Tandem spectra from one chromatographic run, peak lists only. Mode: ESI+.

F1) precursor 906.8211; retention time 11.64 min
158.963: 130; 226.950: 999; 294.933: 97; 362.841: 38; 362.923: 347; 363.934: 34; 430.903: 271; 431.913: 39; 498.887: 75; 566.905: 50

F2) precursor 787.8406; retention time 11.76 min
107.969: 109; 158.965: 265; 175.036: 84; 176.040: 69; 176.066: 244; 200.951: 144; 226.915: 143; 226.952: 999; 227.946: 54; 243.940: 254; 244.027: 55; 294.942: 65; 311.010: 54; 311.933: 82; 312.037: 133; 362.926: 97; 379.919: 58; 498.891: 56

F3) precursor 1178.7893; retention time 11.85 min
158.962: 71; 226.951: 668; 243.935: 58; 276.953: 63; 294.939: 189; 311.997: 71; 362.927: 314; 430.916: 999; 431.916: 137; 498.898: 323; 544.950: 60; 566.890: 358; 634.872: 320; 676.979: 65; 702.794: 93; 702.855: 331; 770.851: 202; 838.825: 68

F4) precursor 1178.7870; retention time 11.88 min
158.964: 204; 226.953: 999; 241.064: 72; 270.976: 127; 294.941: 93; 362.841: 73; 362.924: 531; 430.909: 839; 474.892: 69; 498.816: 88; 498.903: 277; 566.874: 279; 634.871: 194; 702.815: 97; 702.867: 86; 704.887: 71; 770.798: 83; 770.853: 146

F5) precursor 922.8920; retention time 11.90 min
135.005: 64; 158.964: 83; 176.048: 73; 200.950: 116; 226.953: 999; 227.956: 138; 243.938: 140; 244.054: 60; 270.970: 62; 311.017: 57; 312.046: 184; 314.052: 57; 362.927: 216; 379.912: 148; 380.950: 63; 430.913: 129; 447.898: 92; 515.957: 62

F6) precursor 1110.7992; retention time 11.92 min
134.999: 86; 158.957: 95; 226.950: 999; 241.073: 66; 294.945: 218; 312.042: 70; 362.804: 76; 362.923: 764; 430.822: 69; 430.913: 597; 498.820: 78; 498.900: 526; 566.889: 373; 567.897: 69; 634.872: 199; 635.868: 66; 702.858: 177; 770.831: 110

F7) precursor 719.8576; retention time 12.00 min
129.989: 63; 134.018: 92; 158.962: 404; 175.037: 227; 175.954: 62; 176.059: 74; 226.950: 999; 227.958: 63; 228.964: 113; 243.938: 300; 244.977: 74; 247.066: 67; 270.983: 68; 294.930: 130; 311.000: 90; 311.916: 74; 312.043: 229; 431.985: 71

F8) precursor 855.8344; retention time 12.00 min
135.002: 66; 158.967: 103; 175.035: 78; 176.056: 163; 216.927: 105; 226.951: 999; 243.942: 282; 268.950: 72; 270.957: 62; 270.984: 72; 311.929: 112; 312.033: 183; 315.006: 66; 362.923: 120; 379.913: 167; 430.919: 205; 447.895: 144; 515.890: 80

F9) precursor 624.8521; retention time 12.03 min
158.962: 366; 200.956: 60; 216.927: 341; 218.923: 87; 226.952: 272; 268.941: 54; 294.895: 56; 329.957: 70; 352.084: 55; 393.978: 62; 455.980: 87; 475.988: 85; 477.954: 60; 477.998: 78; 539.999: 151; 621.935: 67; 622.034: 999; 623.036: 208

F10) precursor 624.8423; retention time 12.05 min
135.005: 50; 158.961: 348; 216.919: 238; 217.079: 80; 226.950: 479; 227.955: 50; 270.980: 51; 336.906: 55; 351.976: 49; 393.984: 92; 413.986: 55; 455.980: 57; 475.969: 51; 477.988: 98; 540.008: 170; 558.014: 60; 622.031: 999; 623.035: 211

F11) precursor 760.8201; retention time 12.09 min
135.001: 105; 158.964: 300; 200.955: 69; 216.921: 718; 218.915: 170; 226.951: 999; 227.952: 72; 228.946: 41; 270.975: 72; 284.911: 44; 294.899: 53; 352.899: 159; 354.898: 67; 362.876: 42; 362.927: 82; 420.884: 112; 690.628: 50; 691.632: 42

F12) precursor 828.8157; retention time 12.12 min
135.005: 49; 158.963: 207; 216.923: 548; 218.922: 202; 226.950: 999; 227.952: 45; 243.944: 53; 270.978: 102; 284.913: 47; 294.933: 139; 352.898: 178; 354.894: 105; 362.921: 102; 420.886: 238; 422.871: 46; 430.893: 92; 472.907: 54; 488.879: 55

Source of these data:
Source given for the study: animalia
MS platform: maXis
Preparation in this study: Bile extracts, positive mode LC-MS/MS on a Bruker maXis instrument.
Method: positive mode LC-MS/MS, maXis
Material: bile
Project: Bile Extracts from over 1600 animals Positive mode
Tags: Bile Acids, Animals, Bile Salts
Accession: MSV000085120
